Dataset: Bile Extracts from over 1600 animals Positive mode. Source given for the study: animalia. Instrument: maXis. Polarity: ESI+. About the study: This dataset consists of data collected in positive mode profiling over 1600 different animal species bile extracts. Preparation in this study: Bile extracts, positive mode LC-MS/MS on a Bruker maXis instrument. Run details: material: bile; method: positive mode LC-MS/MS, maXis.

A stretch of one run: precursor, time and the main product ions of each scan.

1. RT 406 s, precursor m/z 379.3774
> 100.077:0.083
> 112.086:0.147
> 268.298:0.122
> 292.302:0.036
> 294.312:0.294
> 295.302:0.048
> 296.331:0.041
> 304.296:0.031
> 306.314:1.000
> 307.311:0.123
> 308.328:0.073
> 320.331:0.083
> 347.311:0.030
> 349.281:0.040
> 349.356:0.487
> 350.356:0.067
> 377.387:0.707
> 379.378:0.084

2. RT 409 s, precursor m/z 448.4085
> 164.107:0.825
> 165.109:0.102
> 177.102:0.136
> 204.126:0.139
> 429.382:1.000
> 430.385:0.354
> 431.389:0.057

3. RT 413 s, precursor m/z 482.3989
> 95.083:0.045
> 109.102:0.025
> 133.087:0.039
> 144.107:0.024
> 147.114:0.023
> 165.090:0.083
> 166.093:0.028
> 205.120:0.022
> 321.318:0.023
> 322.349:0.021
> 357.277:0.039
> 358.281:0.032
> 388.306:0.026
> 408.347:0.023
> 464.299:0.041
> 464.384:0.595
> 465.389:0.184
> 466.398:0.042
> 479.405:0.048
> 480.343:0.029
> 480.389:0.065
> 482.399:1.000

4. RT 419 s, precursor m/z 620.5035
> 289.943:0.006
> 320.326:0.006
> 331.949:0.006
> 351.958:0.005
> 377.351:0.021
> 378.358:0.006
> 393.973:0.012
> 405.345:0.024
> 406.349:0.006
> 413.975:0.006
> 415.967:0.008
> 455.990:0.007
> 475.991:0.013
> 477.982:0.015
> 504.416:0.005
> 540.007:0.038
> 558.019:0.015
> 602.490:0.012
> 603.498:0.009
> 620.502:1.000

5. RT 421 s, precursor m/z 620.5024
> 287.951:0.006
> 307.222:0.013
> 320.330:0.008
> 331.953:0.013
> 377.349:0.022
> 393.976:0.012
> 405.345:0.015
> 406.350:0.006
> 413.978:0.009
> 415.971:0.011
> 425.360:0.006
> 455.986:0.016
> 475.987:0.017
> 477.982:0.027
> 540.005:0.102
> 541.001:0.010
> 558.013:0.027
> 602.495:0.011
> 603.465:0.009
> 603.506:0.007
> 618.486:0.012
> 620.502:1.000

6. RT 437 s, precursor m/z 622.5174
> 289.946:0.016
> 292.298:0.025
> 309.244:0.020
> 331.950:0.014
> 333.240:0.021
> 337.165:0.014
> 337.267:0.170
> 338.274:0.046
> 351.955:0.017
> 393.968:0.033
> 413.974:0.018
> 415.973:0.024
> 455.986:0.036
> 475.998:0.028
> 477.988:0.053
> 540.008:0.174
> 541.011:0.018
> 558.014:0.062
> 604.514:0.017
> 620.424:0.016
> 620.504:0.055
> 622.516:1.000

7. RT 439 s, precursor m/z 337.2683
> 107.088:0.076
> 109.102:0.055
> 131.089:0.066
> 140.051:0.049
> 148.993:0.043
> 163.009:0.042
> 163.121:0.055
> 164.142:0.071
> 259.126:0.071
> 292.290:0.045
> 308.175:0.051
> 308.207:0.127
> 320.246:0.045
> 326.192:0.045
> 335.310:0.080
> 335.341:0.054
> 337.271:1.000

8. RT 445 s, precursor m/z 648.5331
> 254.285:0.011
> 255.277:0.006
> 336.357:0.008
> 337.270:0.011
> 339.285:0.012
> 391.362:0.007
> 488.336:0.005
> 630.512:0.007
> 631.513:0.007
> 645.488:0.006
> 645.555:0.007
> 646.512:0.015
> 648.532:1.000

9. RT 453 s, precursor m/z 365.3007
> 132.077:0.087
> 135.119:0.086
> 138.058:0.062
> 153.069:0.083
> 168.106:0.068
> 184.077:0.076
> 195.160:0.066
> 248.199:0.064
> 265.276:0.069
> 266.283:0.173
> 279.275:0.074
> 293.284:0.070
> 305.260:0.064
> 321.296:0.064
> 333.278:0.063
> 334.312:0.079
> 347.282:0.101
> 348.291:0.070
> 363.297:0.191
> 363.330:0.155
> 363.374:0.064
> 365.304:1.000

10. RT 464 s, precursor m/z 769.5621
> 146.983:0.050
> 184.073:1.000
> 185.076:0.055
> 198.089:0.137
> 597.484:0.043
> 721.477:0.061
> 758.569:0.107
> 759.576:0.041
> 766.618:0.032

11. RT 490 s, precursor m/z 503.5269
> 240.268:0.005
> 266.287:0.010
> 308.329:0.036
> 309.332:0.010
> 354.335:0.101
> 355.338:0.033
> 356.337:0.007
> 475.366:0.009
> 500.514:0.010
> 501.412:0.006
> 501.515:0.076
> 503.527:1.000

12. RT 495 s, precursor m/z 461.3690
> 138.089:0.701
> 139.092:0.112
> 174.090:0.097
> 176.106:0.270
> 179.116:0.298
> 188.108:0.245
> 189.108:0.105
> 190.085:0.448
> 207.112:0.898
> 208.114:0.137
> 218.098:0.166
> 250.250:0.428
> 292.259:0.168
> 384.326:0.219
> 411.327:0.328
> 412.319:0.497
> 413.323:0.156
> 429.349:1.000
> 430.347:0.287
> 442.362:0.168
> 443.366:0.190
> 461.374:0.988

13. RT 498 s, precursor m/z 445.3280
> 150.092:0.170
> 178.086:1.000
> 178.120:0.034
> 179.089:0.128
> 445.330:0.114

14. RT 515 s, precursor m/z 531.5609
> 100.096:0.009
> 179.117:0.010
> 252.263:0.010
> 264.088:0.010
> 268.280:0.015
> 280.271:0.010
> 319.308:0.008
> 336.356:0.019
> 382.296:0.012
> 382.366:0.098
> 383.369:0.063
> 384.371:0.018
> 386.369:0.009
> 502.512:0.009
> 514.516:0.012
> 516.412:0.010
> 516.469:0.014
> 528.383:0.017
> 528.539:0.048
> 529.445:0.036
> 529.540:0.200
> 531.559:1.000

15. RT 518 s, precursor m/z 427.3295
> 367.308:1.000
> 368.312:0.264
> 369.308:0.040
> 395.301:0.064
> 427.330:0.449

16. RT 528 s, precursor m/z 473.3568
> 138.086:0.074
> 160.097:0.093
> 175.039:0.183
> 179.117:0.152
> 187.086:1.000
> 188.094:0.172
> 189.101:0.085
> 200.074:0.065
> 201.096:0.082
> 207.110:0.181
> 440.358:0.082
> 441.335:0.711
> 442.335:0.280
> 453.292:0.134
> 453.379:0.861
> 454.392:0.371
> 455.377:0.129
> 457.369:0.065
> 470.402:0.068
> 470.432:0.058
> 471.360:0.232
> 471.381:0.229

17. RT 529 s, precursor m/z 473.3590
> 145.079:0.081
> 147.039:0.088
> 175.037:0.251
> 187.086:0.763
> 188.090:0.326
> 189.101:0.145
> 207.067:0.104
> 207.102:0.093
> 348.342:0.074
> 358.330:0.074
> 441.282:0.237
> 441.334:1.000
> 442.336:0.476
> 443.336:0.104
> 453.384:0.934
> 454.391:0.498
> 455.395:0.127
> 456.397:0.100
> 457.395:0.100
> 470.359:0.360
> 471.384:0.447
> 471.483:0.076

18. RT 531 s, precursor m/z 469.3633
> 97.103:0.055
> 145.074:0.075
> 160.114:0.061
> 187.085:0.616
> 188.092:0.168
> 203.064:0.126
> 220.180:0.081
> 266.271:0.055
> 294.309:0.079
> 303.282:0.054
> 329.175:0.086
> 338.302:0.105
> 344.329:0.057
> 373.368:0.064
> 441.329:0.101
> 450.368:0.095
> 453.317:0.072
> 453.384:0.525
> 454.395:0.150
> 466.409:0.059
> 467.459:0.115
> 469.359:1.000

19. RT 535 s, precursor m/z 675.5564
> 149.128:0.078
> 161.132:0.068
> 163.148:0.061
> 193.120:0.054
> 195.138:0.058
> 201.167:0.067
> 215.178:0.053
> 221.152:0.047
> 247.170:0.152
> 247.238:0.123
> 261.184:0.054
> 265.254:0.094
> 275.199:0.091
> 283.265:0.065
> 311.270:0.058
> 321.251:0.050
> 339.267:0.102
> 340.272:0.045
> 357.278:1.000
> 358.281:0.221
> 359.293:0.047
> 673.647:0.055

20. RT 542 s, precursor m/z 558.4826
> 146.100:0.044
> 222.107:0.054
> 240.274:0.048
> 252.253:0.065
> 256.270:0.050
> 264.266:0.151
> 266.280:0.120
> 270.276:0.211
> 282.276:0.139
> 284.292:0.230
> 285.286:0.052
> 300.290:0.089
> 520.504:0.127
> 521.511:0.072
> 538.464:0.054
> 538.517:0.166
> 539.520:0.075
> 555.459:0.056
> 555.559:0.643
> 556.454:0.105
> 556.566:0.343
> 558.481:1.000

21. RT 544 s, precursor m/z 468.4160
> 165.124:0.016
> 178.122:0.017
> 180.046:0.014
> 187.082:0.015
> 190.105:0.016
> 192.138:0.022
> 201.147:0.014
> 203.113:0.016
> 225.108:0.015
> 452.384:0.023
> 453.379:0.016
> 465.351:0.119
> 466.358:0.052
> 468.418:1.000

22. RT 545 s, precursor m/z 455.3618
> 395.340:1.000
> 396.344:0.267
> 397.353:0.049
> 423.333:0.092
> 455.363:0.639

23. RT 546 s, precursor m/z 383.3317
> 119.078:0.038
> 123.113:0.051
> 135.079:0.034
> 135.116:0.072
> 147.119:0.030
> 152.083:0.044
> 157.100:0.053
> 159.095:0.067
> 161.098:0.071
> 161.129:0.031
> 163.113:0.052
> 163.148:0.055
> 165.158:0.041
> 171.091:0.033
> 172.064:0.030
> 175.094:0.048
> 175.113:0.060
> 213.117:0.033
> 247.197:0.038
> 247.242:0.080
> 381.322:0.336
> 383.335:1.000

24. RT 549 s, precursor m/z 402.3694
> 109.098:0.122
> 121.103:0.075
> 123.105:0.051
> 123.119:0.059
> 133.099:0.073
> 135.114:0.142
> 147.115:0.139
> 149.132:0.069
> 161.133:0.156
> 175.149:0.058
> 189.163:0.058
> 193.196:0.075
> 201.160:0.075
> 203.174:0.065
> 215.182:0.095
> 243.208:0.112
> 257.228:0.062
> 261.252:0.060
> 273.249:0.049
> 369.349:0.195
> 400.358:0.073
> 402.371:1.000

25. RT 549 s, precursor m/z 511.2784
> 107.078:0.044
> 142.939:1.000
> 144.926:0.032
> 144.942:0.051
> 198.091:0.030
> 203.064:0.043
> 238.253:0.032
> 256.266:0.057
> 257.253:0.032
> 265.266:0.040
> 274.270:0.042
> 284.298:0.035
> 336.352:0.036
> 396.384:0.046
> 469.362:0.149
> 495.440:0.064
> 496.411:0.041
> 509.359:0.031
> 509.403:0.048
> 509.448:0.076

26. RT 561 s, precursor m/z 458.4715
> 121.101:0.011
> 135.083:0.011
> 191.189:0.025
> 226.135:0.013
> 241.208:0.016
> 339.227:0.011
> 387.149:0.011
> 404.347:0.013
> 416.380:0.012
> 428.351:0.017
> 441.302:0.013
> 442.346:0.015
> 455.371:0.016
> 455.428:0.013
> 456.366:0.018
> 458.472:1.000

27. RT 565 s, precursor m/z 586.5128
> 95.087:0.009
> 109.093:0.006
> 137.129:0.007
> 156.102:0.006
> 163.159:0.006
> 233.071:0.006
> 251.247:0.007
> 264.267:0.014
> 280.254:0.006
> 280.293:0.008
> 281.300:0.009
> 282.277:0.008
> 298.305:0.016
> 331.230:0.008
> 554.502:0.005
> 566.527:0.010
> 567.532:0.006
> 568.502:0.011
> 583.595:0.006
> 584.479:0.008
> 584.548:0.006
> 586.510:1.000

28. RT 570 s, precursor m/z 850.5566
> 146.980:1.000
> 164.982:0.053
> 184.078:0.066
> 467.269:0.085
> 526.315:0.060
> 577.493:0.134
> 577.524:0.199
> 578.531:0.111
> 599.496:0.393
> 600.505:0.314
> 601.509:0.105
> 723.497:0.596
> 724.497:0.180
> 725.481:0.080
> 782.419:0.073
> 782.569:0.975
> 783.477:0.081
> 783.585:0.348
> 784.449:0.058
> 784.560:0.088
> 847.612:0.061
> 850.562:0.070

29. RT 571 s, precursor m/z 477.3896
> 163.148:0.024
> 178.087:0.035
> 179.181:0.025
> 180.073:0.035
> 199.148:0.031
> 218.117:0.121
> 230.182:0.025
> 234.149:0.048
> 247.140:0.025
> 260.183:0.024
> 414.346:0.026
> 442.325:0.048
> 442.364:0.313
> 443.368:0.181
> 444.335:0.030
> 444.375:0.032
> 456.438:0.040
> 475.325:0.026
> 475.402:0.042
> 477.390:1.000

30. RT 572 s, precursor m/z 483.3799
> 147.113:0.107
> 186.071:0.153
> 191.156:0.112
> 258.188:0.099
> 284.267:0.105
> 436.382:0.099
> 437.262:0.118
> 452.372:0.227
> 453.310:0.181
> 453.368:1.000
> 454.361:0.224
> 480.282:0.124
> 480.381:0.109
> 481.396:0.212
